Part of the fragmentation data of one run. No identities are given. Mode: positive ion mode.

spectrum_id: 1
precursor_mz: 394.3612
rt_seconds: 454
MZ: [71.0869,85.1043,89.0630,107.0750,133.0888,151.1009,177.1152,195.1269,230.1598,251.0815,252.1735,377.3339]
abundance: [24,37,83,9,83,25,15,100,7,7,8,7]

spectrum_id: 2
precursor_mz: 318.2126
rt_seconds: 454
MZ: [149.0632,150.0659,161.0694,163.0316,181.0420,189.0474,205.0956,207.0577,227.1073,233.0751,251.0850,277.1031,296.2001,318.2134]
abundance: [29,21,15,17,11,13,13,35,12,21,37,28,16,100]

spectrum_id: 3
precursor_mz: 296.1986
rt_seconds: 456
MZ: [139.0561,145.0205,161.0686,163.0313,181.0433,183.0809,189.0470,205.0942,207.0573,233.0727,251.0846,274.1818,277.1010,296.1986]
abundance: [13,17,46,38,31,24,15,26,55,32,46,16,41,100]

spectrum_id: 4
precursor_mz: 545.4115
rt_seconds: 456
MZ: [133.0886,487.3713,503.3387,543.3949,545.4128]
abundance: [1,1,1,3,100]

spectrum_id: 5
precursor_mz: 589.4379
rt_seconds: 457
MZ: [409.3583,547.3621,587.4244,589.4401]
abundance: [1,1,2,100]

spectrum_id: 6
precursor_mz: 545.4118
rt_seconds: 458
MZ: [487.3722,503.3358,543.3974,545.4135]
abundance: [1,1,2,100]

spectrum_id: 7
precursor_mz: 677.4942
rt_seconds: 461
MZ: [133.0879,337.1103,338.1144,365.1431,366.1469,675.4681,677.4942]
abundance: [1,8,2,18,3,2,100]

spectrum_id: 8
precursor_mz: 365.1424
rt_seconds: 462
MZ: [105.0330,215.0253,243.1031,251.0804,362.7496,365.1433]
abundance: [5,7,9,6,6,100]

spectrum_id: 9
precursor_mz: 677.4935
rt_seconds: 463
MZ: [133.0895,184.0753,337.1106,338.1132,365.1428,366.1472,367.1485,674.4642,675.4746,677.4938]
abundance: [1,1,12,2,25,5,1,1,1,100]

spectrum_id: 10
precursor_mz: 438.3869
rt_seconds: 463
MZ: [71.0891,85.1041,89.0632,117.0919,133.0884,151.0991,177.1162,180.9938,217.1622,239.1533,403.3280,421.3539,435.2913,435.7897]
abundance: [12,16,63,10,100,13,17,17,14,52,14,18,17,16]

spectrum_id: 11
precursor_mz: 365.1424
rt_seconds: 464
MZ: [215.0303,365.1422]
abundance: [4,100]

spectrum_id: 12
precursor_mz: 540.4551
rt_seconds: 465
MZ: [85.1036,89.0627,102.0927,123.1191,133.0884,177.1148,221.1431,283.1800,283.2695,327.2073,340.3271,341.3299,523.4298,537.3772]
abundance: [8,28,10,19,53,18,8,6,27,19,100,21,13,6]

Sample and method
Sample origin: Homo sapiens
MS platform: maXis
Preparation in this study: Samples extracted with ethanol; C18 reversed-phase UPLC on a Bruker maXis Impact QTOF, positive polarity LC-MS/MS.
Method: C18 RP-UPLC maXis Impact positive mode
Material: oral cavity swab
Clinical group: healthy late preterm infant
MassIVE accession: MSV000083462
